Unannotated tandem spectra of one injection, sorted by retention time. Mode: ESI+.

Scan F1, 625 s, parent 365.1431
Top [over 50%]: 90.9766 226.9504 158.9640
Mid [5 to 20%]: 363.2422 243.0953
Low [up to 5%]: 162.9991 263.2384 362.3813 91.9795 294.9411 160.9826 159.9609 163.0785

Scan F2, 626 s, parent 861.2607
Top [over 50%]: 861.2656
Mid [5 to 20%]: 803.2213 803.5689 802.8858 803.8804 226.9555
Low [up to 5%]: 741.9138 216.9214 815.0421 457.8454 362.9246 801.4850 853.5811 859.2716 331.2090 824.9424 843.2930 858.0827 283.9902 488.8651 805.7628 841.5776 845.1036 294.9429 556.8416 842.4554 857.4205 836.2455

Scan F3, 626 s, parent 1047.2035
Top [over 50%]: 1047.2058
High [20 to 50%]: 226.9491
Mid [5 to 20%]: 1023.6999 362.9260 430.9155 1044.7223 1024.1848 1024.6980 158.9595
Low [up to 5%]: 502.9243 227.9533 770.8436 498.9012 634.8710 243.9378 396.9556 706.4670 1044.7784 808.6436 1044.2288 531.3381 1044.8784 203.1260 822.5562 1024.5215 275.1224 642.1053 777.0602

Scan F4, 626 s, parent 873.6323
Top [over 50%]: 559.5162
High [20 to 50%]: 560.5214 226.9502
Mid [5 to 20%]: 561.5248 337.0991 430.9122 566.8892 158.9648 212.1697
Low [up to 5%]: 634.8740 844.5515 803.2086 362.9439 850.5993

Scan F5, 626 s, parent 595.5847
Top [over 50%]: 226.9525
High [20 to 50%]: 158.9638 362.9266
Mid [5 to 20%]: 595.5886 252.9724 294.9356 90.9728 310.3137 324.9767 215.1427 362.8631 267.0774 421.0023 460.9948 557.0114 353.1023 340.3534 550.9770 320.9501 389.2140 174.1281 252.8580 256.2912 337.1109 389.1683 282.2738 367.2728 438.2864

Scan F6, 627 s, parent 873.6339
Top [over 50%]: 559.5151
High [20 to 50%]: 560.5174
Mid [5 to 20%]: 226.9516 430.9123 561.5225 337.1004
Low [up to 5%]: 158.9643 566.8887 362.9241 566.8591 803.2186

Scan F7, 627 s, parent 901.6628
Top [over 50%]: 559.5172
High [20 to 50%]: 899.9595 560.5178 226.9504 899.6152
Mid [5 to 20%]: 365.1354 362.9260 561.5211 158.9635 899.2833 559.4131 634.8676
Low [up to 5%]: 430.9136 899.8339 770.8394 498.8941

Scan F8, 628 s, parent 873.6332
Top [over 50%]: 559.5183
High [20 to 50%]: 560.5200
Mid [5 to 20%]: 226.9496 561.5273
Low [up to 5%]: 430.9126 158.9626 566.8929 337.0967

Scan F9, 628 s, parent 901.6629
Top [over 50%]: 559.5191 899.9656
High [20 to 50%]: 560.5194 226.9511 899.6334
Mid [5 to 20%]: 365.1335 362.9257 561.5171 430.9085 158.9646
Low [up to 5%]: 899.8862 290.9538 587.5464 878.6064 612.9127 525.3589 899.2852 898.3029 132.9853

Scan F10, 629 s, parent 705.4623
Top [over 50%]: 705.4672 226.9513
High [20 to 50%]: 430.9146
Mid [5 to 20%]: 365.1350 498.9018 362.9233 158.9626 294.9393 687.1252
Low [up to 5%]: 295.8548 691.5574 603.4059 431.9367 87.0444 639.4943 679.4552 690.1295 366.1469

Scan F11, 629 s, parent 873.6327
Top [over 50%]: 559.5166
High [20 to 50%]: 560.5213
Mid [5 to 20%]: 226.9508 158.9626 561.5247 337.1073 566.8873 430.9108 362.9253
Low [up to 5%]: 844.5580

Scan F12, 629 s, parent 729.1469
Top [over 50%]: 685.4377 706.4822 706.1433
High [20 to 50%]: 705.8029 686.4382 706.8140 727.4792 707.1531
Mid [5 to 20%]: 705.4621 226.9476 725.5007 687.4391 707.4854 710.2364 698.4554 408.7765 362.9215 559.5266
Low [up to 5%]: 686.3705 703.4534 726.1558 337.1010 726.4854 710.8188 294.9401 158.9641 257.2696 714.6406

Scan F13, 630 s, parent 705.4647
Top [over 50%]: 705.4672
High [20 to 50%]: 226.9513 430.9140
Mid [5 to 20%]: 362.9238 158.9635 498.9002 703.8117 365.1401
Low [up to 5%]: 566.8849 669.4349 87.0448 691.1333 117.0927 634.8736 496.3301 499.9077 438.2859 447.2891 366.1357

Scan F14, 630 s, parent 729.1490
Top [over 50%]: 685.4342 686.4346
High [20 to 50%]: 706.4803 727.4689 706.1485 706.8290 705.4774
Mid [5 to 20%]: 705.8070 707.1605 226.9466 725.4882 725.8323 687.4417 707.4851
Low [up to 5%]: 707.0986 706.9868 725.5976 362.9225 711.6237 716.8194 726.5084 705.5776 726.4616 727.6032 158.9587 430.9040 456.7560 726.5541

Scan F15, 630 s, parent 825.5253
Top [over 50%]: 803.2184 803.5551 802.8864 803.8907
High [20 to 50%]: 822.2285 821.8923 822.5646 821.5526 822.9009
Mid [5 to 20%]: 804.2303 226.9501 823.5446 823.2328 183.0588
Low [up to 5%]: 559.5168 803.4379 802.5328 823.9069 803.6942 216.9202 803.0159 743.4999 802.7919 712.2742 822.3510 556.8630 818.5306 816.9753

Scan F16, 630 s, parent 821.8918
Top [over 50%]: 802.8887 803.2201 803.5559 821.8901 803.8915
High [20 to 50%]: 226.9493
Mid [5 to 20%]: 804.2267 430.9134 362.9133 818.5632 819.8988 802.4711 792.8630 820.3202 329.1970 706.4860 200.9508 560.5284 802.8035 818.3416 754.2227 817.7645 242.9226 403.2478 706.4496 803.4361 806.2919 462.0533

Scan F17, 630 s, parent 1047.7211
Top [over 50%]: 1047.7223
Mid [5 to 20%]: 226.9487 362.9284 1024.2050 1044.2144
Low [up to 5%]: 1045.7379 1045.2474 1044.7388 158.9617 566.8912 1024.6920 1018.1821 1025.7134 1023.7079 383.2748 298.9830 336.9261 363.9342 955.0557 748.3516 287.2012 277.1514 389.2519 871.4497 366.9598 1025.2035 362.8881 702.8925

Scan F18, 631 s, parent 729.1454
Top [over 50%]: 685.4373 706.4858 706.1464 686.4393 706.8163
High [20 to 50%]: 727.4698 705.4713 707.1586
Mid [5 to 20%]: 226.9543 687.4436 705.7930 707.4929 725.1497 725.8371 725.4919 725.7944 706.4045 705.3964 422.8878
Low [up to 5%]: 632.4249 706.0803 705.8672 320.8713 362.6920 522.9253 625.4270 596.9410 725.4460

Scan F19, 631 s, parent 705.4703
Top [over 50%]: 705.4659 226.9510
High [20 to 50%]: 430.9155 158.9625
Mid [5 to 20%]: 362.9275 365.1348 498.8984 566.8892 621.4223 366.1414 431.9192 380.2469 690.8133 467.3080 690.4742
Low [up to 5%]: 227.9569 499.9059 643.1764 703.5767 669.4216

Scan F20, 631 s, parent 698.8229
Top [over 50%]: 226.9524 430.9109
High [20 to 50%]: 695.4817 680.7211 158.9633 498.9029 696.1364 695.2114
Mid [5 to 20%]: 267.1786 559.5180 496.3328 215.1441 409.2652 695.9819 380.2462 680.9623 696.4191 362.9254 697.1505 694.9666 447.2963 696.4637 695.2557 228.8289 294.9326 566.8873 90.9778 162.9940

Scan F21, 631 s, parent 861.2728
Top [over 50%]: 861.2662
Mid [5 to 20%]: 802.8831 226.9488 803.5577 803.8978 859.6110 803.2300
Low [up to 5%]: 804.5560 859.0667 90.9781 566.8904 859.6732 706.1625 200.9539 430.8889 515.9030 844.7390 804.2350 216.9209 505.3349 537.0059 294.9379 658.6790 822.5772 859.2656 369.2559 437.3059 707.1638

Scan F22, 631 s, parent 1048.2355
Top [over 50%]: 1048.2310 1046.7057
Mid [5 to 20%]: 226.9516
Low [up to 5%]: 362.9264 1046.5916 1024.1840 228.9561 1044.7234 1045.2599 1044.2103 352.8955 252.8732 1045.7461 87.0448 158.9620 1045.1554 1046.5162

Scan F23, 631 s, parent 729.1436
Top [over 50%]: 685.4357 706.1532 706.4836 706.8237 727.4740 686.4431
High [20 to 50%]: 705.4706 707.1518
Mid [5 to 20%]: 226.9517 725.4989 725.1552 705.8094 725.8300 726.6135 706.4084 726.1821 727.5567 337.1092 430.9147 707.8137 705.5435 687.4380
Low [up to 5%]: 445.2735 709.8077 707.7256 158.9652 226.2200 422.8939

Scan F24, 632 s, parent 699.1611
Top [over 50%]: 226.9514
High [20 to 50%]: 430.9143 695.4830 696.4635 680.9664
Mid [5 to 20%]: 362.9223 696.1410 158.9651 554.3761 90.9776 680.4706 621.4149 467.3083 696.8046 87.0435 525.3401 351.7260 583.3905 695.7457 438.2877 498.9003 559.5192 438.7920 409.2762 227.9569 380.2445 696.6358 695.8116

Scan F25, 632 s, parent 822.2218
Top [over 50%]: 803.2271 802.8900 803.5535 822.2278
High [20 to 50%]: 803.8945
Mid [5 to 20%]: 226.9560 804.2309 820.5565 243.9434 818.1503 804.5635 685.4443 793.5057 819.0607 786.5398 791.5286 803.4182
Low [up to 5%]: 803.8406 736.4793 803.1251 710.2009 164.1215 362.9307 562.3658 706.4868 90.9777 785.5454 797.9378

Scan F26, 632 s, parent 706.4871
Top [over 50%]: 706.4871
Mid [5 to 20%]: 226.9532 430.9145
Low [up to 5%]: 704.4918 365.1387 362.9275 158.9630 294.9386 566.8886 704.8758 467.3116 90.9752 563.3846 498.9038 215.1476 704.8359 704.9775 389.2564 687.1270 554.8770 117.0912 496.3419 704.6676 686.1288

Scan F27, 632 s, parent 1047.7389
Top [over 50%]: 1047.7278
Mid [5 to 20%]: 226.9519 362.9272
Low [up to 5%]: 430.9184 1024.2195 298.9726 383.2820 1045.6927 1044.2363 634.8610 1023.7109 437.1776 1040.1846 1045.2352 1046.2321 363.4014 294.9409 803.5424 397.2135 1013.7264 146.9362 566.8875 216.9234 432.9192 600.9648 676.8936 702.9684 952.6753

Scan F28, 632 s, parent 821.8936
Top [over 50%]: 803.2258 802.8879
High [20 to 50%]: 821.8934 803.5634 803.8943 226.9526
Mid [5 to 20%]: 804.2296 706.1561 158.9629 583.8712
Low [up to 5%]: 547.0187 818.7321 164.1475 804.5477 817.8425 802.2081 707.9875 820.2192 87.0441 803.3226 786.0227 803.0613 89.0615 515.9198 685.4377 669.6297

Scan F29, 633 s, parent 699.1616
Top [over 50%]: 226.9521
High [20 to 50%]: 430.9115 695.4893 696.4741
Mid [5 to 20%]: 680.4733 696.8060 362.9218 560.5214 158.9626 695.7464 267.1784 244.1599 680.9841 117.0907 566.8913 696.1298 409.2687 363.9269 467.3013 681.2156 447.2924 695.9800 559.5130 294.9326 496.8321 554.3480 696.6752 255.1575

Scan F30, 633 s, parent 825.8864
Top [over 50%]: 803.2236 802.8882 822.2300 803.5584
High [20 to 50%]: 822.5709 821.8801 803.8926 822.8939
Mid [5 to 20%]: 823.2379 226.9516 821.5631 804.2247 823.5530 804.2629 804.5704 420.8923
Low [up to 5%]: 150.1301 802.1967 803.4763 822.0500 823.6657 822.6708 823.7567 798.3979 822.5012 803.0987 821.5156 603.7655

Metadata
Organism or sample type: Homo sapiens
MS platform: maXis
Material: feces
Data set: Danone fermentation study
Keywords: fecal, fermentation, fermented foods
